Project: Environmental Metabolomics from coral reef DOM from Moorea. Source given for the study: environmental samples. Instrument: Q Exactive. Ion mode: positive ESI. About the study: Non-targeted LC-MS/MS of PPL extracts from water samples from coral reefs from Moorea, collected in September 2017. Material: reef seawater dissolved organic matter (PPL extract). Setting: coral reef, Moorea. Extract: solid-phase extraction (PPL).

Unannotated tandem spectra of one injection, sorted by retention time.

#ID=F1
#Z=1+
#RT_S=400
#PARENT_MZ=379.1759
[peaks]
[95.0494,162]
[107.0855,159]
[109.0651,149]
[109.1013,136]
[119.0857,146]
[145.1014,141]
[173.0967,134]
[185.1336,172]
[189.0911,143]
[203.1071,144]
[211.1119,141]
[213.1278,148]
[217.1234,136]
[227.1089,152]
[229.1231,137]
[241.1230,222]
[245.1178,135]
[255.1381,234]
[259.1323,191]
[269.1543,214]
[273.1488,189]
[283.1336,244]
[287.1290,153]
[287.1651,138]
[297.1482,169]
[301.1439,294]
[315.1591,268]
[319.1562,174]
[329.1400,172]
[333.1697,206]
[343.1543,258]
[347.1516,228]
[361.1655,393]
[361.2021,132]
[362.1672,151]
[379.1756,999]

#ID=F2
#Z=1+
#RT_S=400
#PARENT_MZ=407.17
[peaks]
[89.0600,101]
[109.0648,105]
[119.0857,108]
[123.0806,90]
[135.0807,121]
[147.0807,89]
[157.1018,121]
[163.0760,104]
[171.1175,126]
[173.0966,94]
[177.0913,89]
[181.1012,101]
[187.1120,97]
[189.0914,115]
[199.1119,101]
[227.1080,116]
[241.1237,148]
[255.1376,122]
[269.1175,92]
[269.1543,119]
[273.1482,89]
[283.1332,171]
[283.1696,91]
[301.1434,110]
[311.1281,122]
[325.1810,104]
[329.1396,148]
[343.1549,129]
[343.1925,106]
[347.1505,93]
[371.1484,101]
[371.1896,157]
[375.1451,129]
[389.1546,204]
[389.1992,137]
[407.1682,999]

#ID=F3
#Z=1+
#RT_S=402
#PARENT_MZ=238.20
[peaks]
[75.0630,37]
[87.0628,51]
[89.0786,46]
[98.0871,20]
[99.0903,52]
[113.1060,43]
[114.1094,55]
[115.1216,665]
[116.1249,999]
[117.1283,240]
[128.1247,77]
[129.1284,95]
[133.1321,128]
[134.1354,189]
[135.1391,39]
[141.1284,147]
[142.1321,87]
[158.1631,239]
[159.1389,44]
[159.1663,124]
[178.1235,46]
[184.1700,176]
[192.1392,59]
[202.1803,281]
[206.1180,71]
[220.1369,46]
[220.1909,147]

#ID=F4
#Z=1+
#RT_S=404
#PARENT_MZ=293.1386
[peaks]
[83.0494,23]
[105.0700,30]
[107.0855,26]
[119.0858,49]
[131.0858,26]
[133.1013,30]
[135.0809,32]
[145.1017,44]
[147.0808,23]
[149.0237,999]
[157.1022,28]
[159.0808,27]
[159.1174,36]
[161.0601,31]
[161.0968,24]
[169.1019,26]
[173.0967,56]
[173.1328,27]
[187.1121,54]
[189.0549,23]
[191.1070,25]
[201.0912,27]
[201.1274,30]
[205.1230,29]
[207.0656,609]
[215.1073,63]
[219.1016,30]
[229.1228,39]
[233.1173,50]
[233.1543,23]
[247.1331,46]
[257.1548,29]
[261.1110,29]
[275.1281,70]
[275.1645,49]
[293.1384,336]

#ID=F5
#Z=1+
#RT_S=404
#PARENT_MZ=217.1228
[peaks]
[95.0857,109]
[107.0494,23]
[121.0286,290]
[123.0807,999]
[164.1518,42]
[199.1122,21]
[202.0990,24]
[217.1228,370]

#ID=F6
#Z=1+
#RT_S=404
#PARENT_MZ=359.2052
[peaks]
[81.0702,18]
[93.0700,17]
[95.0494,19]
[95.0857,10]
[105.0703,23]
[109.0651,22]
[109.1016,10]
[119.0859,21]
[123.0808,31]
[133.1017,20]
[135.0809,18]
[147.0812,20]
[151.0756,16]
[157.1015,17]
[159.1174,14]
[169.1015,20]
[173.0966,10]
[175.0760,17]
[183.1174,10]
[185.0963,10]
[185.1331,10]
[189.0920,17]
[199.1125,18]
[203.1077,20]
[211.1122,20]
[217.0867,18]
[263.0924,22]
[299.1668,10]
[310.1365,19]
[313.1455,15]
[313.1814,20]
[324.1553,16]
[327.1331,19]
[341.1767,31]
[342.1654,10]
[359.2054,999]

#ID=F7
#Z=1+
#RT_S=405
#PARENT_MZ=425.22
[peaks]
[95.0494,203]
[105.0702,194]
[109.0651,196]
[119.0859,254]
[121.1014,183]
[123.0809,251]
[125.0600,195]
[135.0811,220]
[145.1013,226]
[147.0807,209]
[157.1015,275]
[173.0966,193]
[175.1128,205]
[177.0916,250]
[187.1122,189]
[189.0918,191]
[213.1284,192]
[217.1230,186]
[227.1073,217]
[255.1389,186]
[269.1180,241]
[283.1335,292]
[301.1443,255]
[311.1639,192]
[319.1547,200]
[329.1384,370]
[329.1761,259]
[347.1493,298]
[361.1641,211]
[375.1437,201]
[389.1605,268]
[390.1590,316]
[393.1557,223]
[407.1676,213]
[408.1702,224]
[425.2234,999]

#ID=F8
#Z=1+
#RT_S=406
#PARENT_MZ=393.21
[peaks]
[79.0545,269]
[81.0701,156]
[91.0543,303]
[93.0700,284]
[95.0857,156]
[105.0699,214]
[107.0857,204]
[109.0649,160]
[119.0857,311]
[121.1015,147]
[131.0857,340]
[133.1015,174]
[145.1014,168]
[171.1173,156]
[183.1172,163]
[187.1124,169]
[199.1121,158]
[227.1071,214]
[241.1228,151]
[255.1387,221]
[269.1173,144]
[269.1538,168]
[287.1646,152]
[297.1487,164]
[301.1429,176]
[311.1645,168]
[315.1222,175]
[315.1595,191]
[329.1754,178]
[343.1551,161]
[357.1703,201]
[361.1265,152]
[361.1725,163]
[375.1430,170]
[375.1828,289]
[393.2045,999]

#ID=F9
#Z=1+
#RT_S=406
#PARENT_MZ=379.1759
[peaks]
[93.0701,169]
[95.0856,196]
[107.0856,206]
[119.0859,171]
[133.1014,180]
[135.0810,165]
[145.1014,223]
[157.1019,180]
[159.1167,220]
[171.1176,220]
[173.0970,171]
[177.0917,168]
[185.0964,171]
[185.1331,191]
[199.1121,189]
[213.1284,191]
[227.1083,216]
[229.1228,191]
[241.1236,253]
[255.1374,331]
[259.1336,245]
[269.1178,177]
[273.1126,180]
[283.1333,253]
[287.1650,203]
[297.1490,183]
[301.1075,181]
[301.1441,329]
[315.1595,317]
[319.1542,265]
[329.1378,219]
[333.1705,336]
[343.1551,268]
[347.1511,258]
[361.1653,485]
[379.1750,999]

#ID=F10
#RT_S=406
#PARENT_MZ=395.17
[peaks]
[93.0701,133]
[107.0860,191]
[123.0808,158]
[133.1015,145]
[135.0809,133]
[149.0968,140]
[157.1016,130]
[159.0815,143]
[159.1172,142]
[161.0966,151]
[171.1171,141]
[173.1328,132]
[183.1177,147]
[189.0918,148]
[215.1078,152]
[225.1282,172]
[229.1226,201]
[239.1074,136]
[243.1387,210]
[271.1334,219]
[285.1486,177]
[289.1439,159]
[299.1281,188]
[299.1646,170]
[313.1438,171]
[313.1804,141]
[317.1390,180]
[327.1597,146]
[331.1552,232]
[345.1342,142]
[349.1646,143]
[359.1494,176]
[363.1437,163]
[377.1557,281]
[377.2031,181]
[395.1686,999]

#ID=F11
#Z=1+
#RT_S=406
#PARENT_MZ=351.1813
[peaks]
[107.0858,254]
[121.1014,359]
[133.1015,255]
[135.0804,238]
[145.1011,292]
[149.0962,245]
[157.1018,307]
[159.1172,290]
[171.1173,352]
[173.0964,319]
[173.1334,255]
[175.1113,239]
[185.0962,257]
[189.1276,248]
[203.1066,252]
[213.0920,241]
[213.1278,335]
[217.1225,271]
[227.1066,250]
[227.1428,260]
[231.1015,258]
[231.1378,241]
[245.1181,295]
[245.1546,289]
[255.1385,293]
[259.1335,299]
[273.1488,431]
[287.1286,234]
[287.1646,427]
[305.1385,306]
[305.1753,364]
[315.1593,451]
[333.1314,241]
[333.1705,706]
[333.2063,242]
[351.1797,999]

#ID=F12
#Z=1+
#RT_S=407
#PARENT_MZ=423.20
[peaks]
[83.0495,461]
[95.0858,411]
[107.0856,520]
[109.0650,600]
[121.0651,626]
[123.0807,495]
[135.0809,416]
[149.0962,437]
[157.1019,472]
[171.1170,479]
[173.0966,573]
[183.1175,425]
[185.0966,486]
[187.1121,480]
[201.0916,470]
[211.1120,493]
[215.1076,415]
[225.1286,590]
[253.1226,448]
[257.1537,431]
[267.1378,402]
[271.1332,473]
[281.1532,522]
[285.1490,504]
[313.1437,597]
[313.1818,415]
[327.1590,487]
[341.1760,545]
[345.1709,546]
[355.1559,410]
[359.1873,601]
[377.1605,423]
[387.1815,492]
[391.1378,433]
[391.1790,506]
[405.1934,999]

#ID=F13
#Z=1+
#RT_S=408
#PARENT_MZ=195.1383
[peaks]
[79.0545,46]
[81.0704,34]
[83.0856,27]
[85.0651,80]
[89.0600,47]
[91.0545,37]
[93.0700,166]
[95.0494,33]
[95.0858,50]
[105.0703,39]
[107.0857,204]
[109.0646,36]
[109.1015,106]
[111.0806,135]
[117.0700,31]
[119.0858,185]
[121.0650,58]
[121.1014,757]
[125.0366,40]
[131.0858,29]
[135.0440,38]
[135.0807,140]
[135.1170,250]
[137.0963,999]
[139.0522,37]
[139.0754,22]
[149.0964,43]
[149.1328,243]
[153.0913,39]
[153.1275,37]
[159.1172,75]
[163.0757,53]
[177.0922,50]
[177.1276,327]
[195.1384,383]

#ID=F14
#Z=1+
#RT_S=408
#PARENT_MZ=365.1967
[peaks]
[93.0698,299]
[107.0857,333]
[109.0652,291]
[119.0858,321]
[121.1014,290]
[131.0860,285]
[145.1017,301]
[147.0804,313]
[157.1012,392]
[159.1167,299]
[171.1175,446]
[173.0964,322]
[185.0965,317]
[185.1323,315]
[187.1127,292]
[199.1125,429]
[203.1071,311]
[213.1285,369]
[217.1229,311]
[227.1068,393]
[227.1433,322]
[241.1232,462]
[245.1182,423]
[255.1392,361]
[259.1349,401]
[269.1191,356]
[269.1532,329]
[287.1278,404]
[287.1590,414]
[301.1440,330]
[301.1797,359]
[319.1549,452]
[329.1754,521]
[347.1492,667]
[347.1866,621]
[365.1960,999]

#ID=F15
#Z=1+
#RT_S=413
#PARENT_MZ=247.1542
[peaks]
[81.0699,86]
[83.0492,117]
[93.0701,105]
[95.0492,89]
[97.0648,133]
[101.0597,100]
[105.0701,124]
[111.0442,999]
[113.0599,93]
[115.0755,547]
[119.0855,144]
[123.0807,86]
[124.0874,94]
[129.0547,393]
[131.0858,136]
[133.1012,85]
[135.0807,132]
[143.0706,578]
[145.1012,110]
[159.0809,125]
[159.1172,206]
[161.0812,537]
[165.0917,95]
[173.0601,127]
[173.0966,194]
[173.1327,155]
[185.1332,110]
[187.0758,120]
[187.1118,291]
[187.1488,128]
[201.0912,98]
[201.1262,160]
[215.1277,104]
[229.0865,95]
[229.1225,167]
[229.1436,91]

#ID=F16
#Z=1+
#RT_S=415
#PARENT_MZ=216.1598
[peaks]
[86.0966,697]
[128.1071,656]
[170.1178,999]
[174.1490,109]
[216.1589,40]

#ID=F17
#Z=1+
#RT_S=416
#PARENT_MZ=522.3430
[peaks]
[81.0338,10]
[81.0702,25]
[82.0655,10]
[91.0545,20]
[93.0703,28]
[95.0860,20]
[99.0445,11]
[107.0857,11]
[109.0646,37]
[110.0966,434]
[121.0656,10]
[123.0806,10]
[133.1022,11]
[135.0811,20]
[139.0754,9]
[145.1017,10]
[151.0765,11]
[161.0970,10]
[167.1083,10]
[171.1179,12]
[173.1341,10]
[416.3164,76]
[434.3262,151]
[486.3211,42]
[504.3334,150]
[522.3434,999]

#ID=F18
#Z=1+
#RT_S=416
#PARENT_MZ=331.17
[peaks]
[95.0856,30]
[106.0657,45]
[107.0857,34]
[119.0858,43]
[133.1018,35]
[134.0603,29]
[136.0759,159]
[145.1013,36]
[148.0757,420]
[157.1017,35]
[169.1014,35]
[174.0915,63]
[176.0706,58]
[180.1021,999]
[183.1174,29]
[185.1334,28]
[194.0811,151]
[208.0971,649]
[211.1119,31]
[225.1281,34]
[229.1376,51]
[239.1433,30]
[243.1386,30]
[253.1233,30]
[257.1547,44]
[270.1253,31]
[270.1721,114]
[271.1436,119]
[271.1723,31]
[285.1484,42]
[285.1846,35]
[299.1374,107]
[299.1707,147]
[303.1690,45]
[313.1441,61]
[313.1802,50]

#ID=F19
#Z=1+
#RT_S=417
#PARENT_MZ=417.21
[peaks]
[81.0702,355]
[93.0702,791]
[95.0495,387]
[105.0700,637]
[107.0856,933]
[109.0652,609]
[109.1015,634]
[119.0859,999]
[121.1015,683]
[123.0803,397]
[133.1014,343]
[135.0812,680]
[137.0599,330]
[145.0652,338]
[145.1019,638]
[149.0971,314]
[153.0548,310]
[159.0809,795]
[159.1168,367]
[169.1013,378]
[171.1173,737]
[173.0967,303]
[175.0763,642]
[175.1124,352]
[183.1171,361]
[187.0765,311]
[189.0916,327]
[191.1070,327]
[225.1277,400]
[229.1222,307]
[293.1529,305]
[353.1752,363]
[364.1842,625]
[373.2035,573]
[385.1668,389]
[399.1782,837]

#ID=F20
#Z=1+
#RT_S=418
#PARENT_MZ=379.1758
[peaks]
[107.0856,181]
[119.0858,199]
[123.0807,173]
[133.1011,160]
[135.0806,199]
[143.0860,160]
[145.1014,182]
[157.1015,160]
[161.0963,175]
[171.1167,212]
[173.0960,214]
[199.1113,202]
[203.1070,168]
[213.1278,231]
[227.1437,175]
[241.1220,238]
[255.1387,227]
[269.1173,199]
[269.1541,183]
[273.1491,218]
[283.1327,217]
[287.1284,156]
[287.1654,156]
[297.1488,225]
[301.1436,276]
[315.1594,298]
[319.1548,190]
[329.1384,158]
[333.1704,221]
[343.1536,236]
[343.1914,188]
[347.1504,283]
[361.1635,410]
[361.2028,214]
[362.1691,183]
[379.1746,999]

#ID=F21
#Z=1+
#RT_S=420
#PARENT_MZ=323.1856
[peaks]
[109.0648,156]
[119.0858,181]
[121.0650,165]
[123.0806,151]
[133.1015,141]
[135.0807,187]
[145.1015,161]
[157.1017,167]
[159.1171,171]
[161.0962,150]
[163.0756,223]
[165.0918,149]
[175.1119,157]
[177.0912,201]
[189.0918,150]
[191.0701,183]
[199.1121,147]
[201.1284,142]
[203.1063,175]
[207.1016,170]
[209.0810,963]
[217.1230,253]
[231.1025,150]
[231.1376,137]
[245.1171,267]
[247.1331,316]
[249.1117,276]
[259.1336,190]
[263.1256,184]
[265.1440,295]
[277.1446,137]
[287.1294,140]
[287.1652,190]
[305.1390,193]
[305.1761,299]
[323.1869,999]

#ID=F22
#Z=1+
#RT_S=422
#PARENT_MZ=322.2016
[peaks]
[81.0700,19]
[83.0493,21]
[87.0442,20]
[95.0857,20]
[107.0856,11]
[111.0806,28]
[112.1122,40]
[115.0756,66]
[119.0858,10]
[121.0649,127]
[121.1012,20]
[124.0758,72]
[135.0807,68]
[138.0916,41]
[139.0753,18]
[154.1226,59]
[155.1066,19]
[164.1072,17]
[192.1382,36]
[220.1335,66]
[222.1499,10]
[227.1082,15]
[238.1446,25]
[262.1464,29]
[269.1541,17]
[286.1815,36]
[287.1285,21]
[287.1650,34]
[290.1039,18]
[290.1396,36]
[299.0808,17]
[304.1585,27]
[304.1908,254]
[305.1390,27]
[305.1757,24]
[322.2019,999]

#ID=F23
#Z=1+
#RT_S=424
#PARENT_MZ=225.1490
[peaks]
[81.0701,61]
[85.0650,86]
[93.0700,53]
[95.0492,27]
[95.0857,98]
[99.0442,66]
[105.0701,62]
[107.0857,136]
[109.0650,46]
[109.1014,999]
[113.0598,62]
[113.0964,29]
[119.0857,74]
[121.1014,173]
[123.0807,47]
[127.1119,52]
[131.0858,68]
[133.1011,24]
[135.1170,30]
[137.0963,46]
[139.1118,39]
[145.1015,39]
[147.0804,37]
[147.1171,217]
[149.0964,291]
[151.0757,35]
[161.1328,87]
[163.1120,29]
[165.0913,73]
[165.1277,132]
[167.1069,40]
[171.1171,56]
[179.1431,26]
[189.1276,164]
[207.1383,194]
[225.1487,388]

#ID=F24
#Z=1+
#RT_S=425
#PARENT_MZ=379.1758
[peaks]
[93.0701,180]
[95.0493,165]
[95.0856,234]
[105.0700,163]
[107.0859,223]
[109.0650,195]
[119.0858,155]
[135.0811,174]
[145.1014,179]
[147.0805,158]
[157.1010,225]
[171.1171,192]
[173.0969,184]
[175.1123,158]
[185.1325,166]
[213.1277,163]
[227.1083,236]
[231.1380,167]
[241.1226,180]
[255.1386,286]
[273.1494,207]
[283.1332,260]
[287.1280,175]
[287.1640,187]
[297.1487,161]
[301.1139,156]
[301.1446,214]
[315.1585,281]
[319.1545,178]
[333.1710,180]
[343.1533,200]
[347.1482,192]
[361.1691,355]
[361.2027,186]
[362.1671,168]
[379.1747,999]

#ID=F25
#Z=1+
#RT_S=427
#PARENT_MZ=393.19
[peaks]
[93.0703,165]
[95.0496,161]
[107.0859,236]
[109.0653,200]
[119.0861,189]
[121.1020,181]
[145.1018,162]
[157.1021,183]
[159.1180,191]
[161.0968,190]
[171.1181,179]
[173.0972,170]
[181.1027,181]
[187.1130,197]
[197.1335,167]
[213.0926,165]
[215.1082,176]
[227.1452,184]
[237.1286,174]
[255.1395,217]
[269.1192,176]
[269.1550,258]
[287.1293,185]
[287.1653,188]
[297.1497,304]
[300.1280,424]
[301.1428,160]
[315.1605,353]
[329.1767,287]
[333.1708,178]
[343.1563,181]
[347.1870,166]
[357.1711,191]
[361.1624,350]
[375.1819,331]
[393.1923,999]

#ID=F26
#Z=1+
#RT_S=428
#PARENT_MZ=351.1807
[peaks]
[95.0858,56]
[101.0599,999]
[107.0858,55]
[109.0647,57]
[119.0855,70]
[121.1013,66]
[135.0808,54]
[145.1017,54]
[157.1024,53]
[161.0970,51]
[171.1172,66]
[173.0960,51]
[185.0955,53]
[187.1123,49]
[199.1127,53]
[213.0925,49]
[213.1275,69]
[217.1227,57]
[227.1430,51]
[231.1375,61]
[245.1156,69]
[245.1510,50]
[255.1395,66]
[259.1328,67]
[259.1697,52]
[269.1530,55]
[273.1493,86]
[287.1265,68]
[287.1635,94]
[301.1450,53]
[305.1754,57]
[315.1593,92]
[319.1549,49]
[333.1326,49]
[333.1707,119]
[351.1799,180]

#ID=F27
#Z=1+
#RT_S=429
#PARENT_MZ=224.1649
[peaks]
[83.0857,22]
[86.0603,131]
[87.0442,408]
[88.0759,45]
[100.0757,27]
[101.0963,77]
[103.0755,910]
[109.0649,19]
[109.1014,52]
[113.9637,22]
[114.0728,48]
[119.0704,113]
[121.1012,25]
[141.9589,45]
[143.0707,44]
[147.1171,34]
[151.0757,46]
[155.9745,20]
[159.9694,35]
[160.1335,132]
[164.1068,150]
[165.1274,34]
[175.1333,23]
[179.1436,22]
[180.1745,31]
[182.1543,25]
[189.1279,33]
[192.1018,93]
[206.1543,34]
[207.1384,154]
[224.1648,999]

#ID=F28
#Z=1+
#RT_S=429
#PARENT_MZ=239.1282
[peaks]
[83.0494,46]
[91.0544,39]
[93.0700,35]
[95.0857,55]
[97.0650,68]
[101.0599,76]
[105.0337,999]
[105.0700,54]
[107.0857,36]
[109.1012,43]
[113.0598,32]
[119.0857,87]
[121.1013,159]
[123.0806,541]
[125.0600,37]
[133.1013,66]
[137.0963,64]
[139.1122,32]
[155.1067,39]
[161.0963,69]
[161.1328,39]
[163.0756,975]
[163.1119,60]
[165.0913,50]
[179.0709,42]
[179.1069,86]
[181.1224,43]
[189.0912,41]
[193.1222,36]
[193.1589,126]
[195.0804,34]
[203.1430,31]
[207.1019,55]
[221.1192,46]
[221.1538,151]
[239.1262,59]

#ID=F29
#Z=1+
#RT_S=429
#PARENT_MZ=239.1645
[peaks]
[83.0493,45]
[93.0701,43]
[95.0857,44]
[97.0650,60]
[101.0599,133]
[105.0337,543]
[105.0700,40]
[107.0857,37]
[119.0856,72]
[121.1013,265]
[123.0806,999]
[125.0601,32]
[133.1013,64]
[137.0965,48]
[139.1121,59]
[145.1012,52]
[147.0806,35]
[151.0759,37]
[161.0965,54]
[161.1325,53]
[163.0757,551]
[163.1120,113]
[165.0911,37]
[175.1482,33]
[179.0712,38]
[179.1072,78]
[181.1227,81]
[185.1325,34]
[189.0914,37]
[193.1230,35]
[193.1591,99]
[203.1433,50]
[207.1022,57]
[221.1184,50]
[221.1538,120]
[239.1644,100]

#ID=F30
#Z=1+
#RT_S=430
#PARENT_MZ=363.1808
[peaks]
[81.0701,151]
[95.0857,151]
[105.0703,138]
[107.0858,141]
[119.0858,180]
[123.0807,162]
[135.0808,151]
[143.0858,127]
[145.1016,155]
[157.1018,143]
[159.1172,135]
[171.1172,157]
[173.0967,176]
[183.1173,139]
[188.9234,209]
[197.1331,198]
[211.1121,146]
[215.1072,139]
[225.1276,216]
[229.1237,145]
[239.1433,149]
[243.1381,189]
[257.1187,133]
[257.1534,200]
[267.1385,149]
[270.1629,171]
[271.1697,171]
[285.1122,135]
[285.1487,262]
[299.1632,432]
[303.1593,179]
[317.1755,229]
[327.1591,232]
[331.1525,177]
[345.1703,400]
[363.1817,999]

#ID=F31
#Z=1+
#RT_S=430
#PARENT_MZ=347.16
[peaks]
[105.0700,31]
[107.0856,44]
[109.1016,25]
[119.0859,26]
[135.0806,30]
[143.0861,30]
[148.0399,27]
[157.1018,37]
[159.1172,28]
[171.1170,28]
[173.0967,31]
[187.1122,26]
[195.1176,35]
[199.1124,33]
[201.1286,26]
[209.1330,31]
[210.0916,45]
[213.1281,31]
[227.1178,82]
[238.0864,27]
[240.0903,35]
[241.0977,163]
[241.1223,39]
[241.1590,28]
[255.1133,999]
[255.1365,47]
[269.1556,39]
[283.1077,860]
[283.1699,61]
[287.1651,38]
[301.1441,31]
[301.1797,48]
[311.1650,41]
[315.1328,346]
[329.1387,32]
[329.1742,109]

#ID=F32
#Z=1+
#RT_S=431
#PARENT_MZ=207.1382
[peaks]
[81.0703,74]
[85.0286,104]
[85.0747,131]
[91.0544,91]
[93.0701,179]
[95.0493,93]
[95.0860,94]
[99.0441,100]
[105.0701,198]
[107.0857,326]
[109.0650,190]
[109.1014,545]
[114.0728,395]
[119.0858,302]
[121.1013,238]
[123.0805,305]
[123.1169,123]
[133.1014,160]
[137.0597,96]
[137.0963,87]
[139.0755,82]
[143.0709,315]
[145.1012,86]
[147.0806,314]
[147.1171,595]
[149.0963,333]
[151.0756,728]
[161.0965,167]
[161.1330,273]
[165.0913,266]
[165.1277,645]
[171.1167,114]
[179.1431,258]
[189.0912,215]
[189.1275,597]
[207.1379,999]

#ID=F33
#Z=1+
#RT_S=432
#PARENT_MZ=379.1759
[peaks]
[107.0860,141]
[119.0861,164]
[131.0862,137]
[133.1018,148]
[135.0812,145]
[149.0970,151]
[157.1026,138]
[159.1179,144]
[161.0964,176]
[171.1177,175]
[173.0973,158]
[199.1128,152]
[203.1081,147]
[213.1289,171]
[217.1234,164]
[227.1081,177]
[241.1215,220]
[255.1378,183]
[269.1216,180]
[269.1546,175]
[273.1495,177]
[283.1340,250]
[287.1295,153]
[301.1444,272]
[315.1615,211]
[319.1188,238]
[319.1556,150]
[329.1389,181]
[329.1766,170]
[333.1701,178]
[343.1554,155]
[343.1932,158]
[347.1514,189]
[361.1660,322]
[361.2032,164]
[379.1752,999]

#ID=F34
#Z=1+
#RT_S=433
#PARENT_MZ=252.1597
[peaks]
[75.0443,26]
[91.0544,20]
[117.0548,31]
[121.0650,33]
[149.0600,999]
[178.1223,42]
[179.0704,251]
[220.1336,994]
[235.1332,22]
[252.1562,287]

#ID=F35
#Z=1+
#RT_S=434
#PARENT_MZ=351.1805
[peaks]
[93.0701,109]
[101.0600,221]
[107.0855,173]
[109.0651,128]
[119.0859,143]
[123.0808,116]
[133.1015,115]
[145.1014,118]
[147.0807,116]
[157.1019,136]
[159.1172,150]
[171.1165,155]
[173.0966,115]
[185.0965,110]
[187.1116,119]
[199.1112,127]
[201.1280,109]
[213.0922,117]
[213.1285,143]
[217.1226,153]
[227.1080,122]
[227.1430,141]
[231.1387,166]
[241.1230,110]
[245.1183,127]
[255.1384,142]
[259.1341,132]
[273.1494,153]
[287.1641,235]
[301.1440,131]
[305.1750,158]
[315.1590,164]
[319.1170,110]
[319.1541,125]
[333.1699,344]
[351.1790,999]

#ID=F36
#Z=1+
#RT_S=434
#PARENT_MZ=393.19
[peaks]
[81.0702,213]
[93.0701,237]
[95.0492,300]
[107.0857,270]
[109.0648,244]
[109.1012,209]
[119.0860,224]
[121.1015,244]
[123.0806,268]
[133.1015,208]
[147.0811,200]
[157.1018,223]
[159.0811,194]
[159.1174,195]
[171.1176,197]
[173.0963,213]
[209.0974,219]
[209.1329,206]
[213.1279,243]
[227.1070,226]
[229.1228,194]
[241.1228,233]
[255.1390,344]
[269.1180,199]
[269.1542,320]
[283.1685,197]
[297.1484,381]
[311.1642,293]
[315.1239,199]
[315.1598,400]
[329.1753,296]
[333.1696,280]
[343.1552,345]
[357.1712,309]
[375.1808,489]
[393.1904,999]

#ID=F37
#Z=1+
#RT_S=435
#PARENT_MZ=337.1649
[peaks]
[97.0285,87]
[107.0859,113]
[109.1012,91]
[119.0856,104]
[123.0809,82]
[133.1012,110]
[135.0806,101]
[145.1016,103]
[147.0805,86]
[149.0970,82]
[151.0756,93]
[157.1011,116]
[159.1172,112]
[161.0963,86]
[171.1171,119]
[173.1321,86]
[199.1121,104]
[213.1273,99]
[217.1232,122]
[227.1433,89]
[231.1381,102]
[235.1329,215]
[241.1232,92]
[245.1175,91]
[245.1540,110]
[259.1330,196]
[273.1507,141]
[277.1448,89]
[287.1289,87]
[291.1602,97]
[301.1444,101]
[301.1810,81]
[305.1393,96]
[319.1558,219]
[319.1916,93]
[337.1638,999]

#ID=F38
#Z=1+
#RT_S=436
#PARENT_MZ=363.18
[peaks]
[81.0700,143]
[87.0443,148]
[107.0856,171]
[109.0649,209]
[119.0859,143]
[123.0807,160]
[133.1015,131]
[135.0808,163]
[145.1015,148]
[157.1014,176]
[159.0807,157]
[159.1164,176]
[171.1175,202]
[173.0967,129]
[183.1171,144]
[197.1324,143]
[211.1119,169]
[215.1074,165]
[225.1278,145]
[229.1228,176]
[239.1437,189]
[243.1393,242]
[257.1555,193]
[267.1382,147]
[271.1695,156]
[281.1543,166]
[285.1120,129]
[285.1486,244]
[299.1646,199]
[303.1596,155]
[313.1440,170]
[327.1591,193]
[331.1539,190]
[345.1700,423]
[345.2074,131]
[363.1794,999]

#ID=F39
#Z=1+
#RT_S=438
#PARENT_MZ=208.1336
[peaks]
[84.9599,322]
[100.0758,107]
[102.9704,45]
[125.9864,82]
[135.0442,751]
[143.9970,105]
[208.1335,999]

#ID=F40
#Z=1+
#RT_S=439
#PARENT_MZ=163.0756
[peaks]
[105.0336,999]
[163.0756,312]
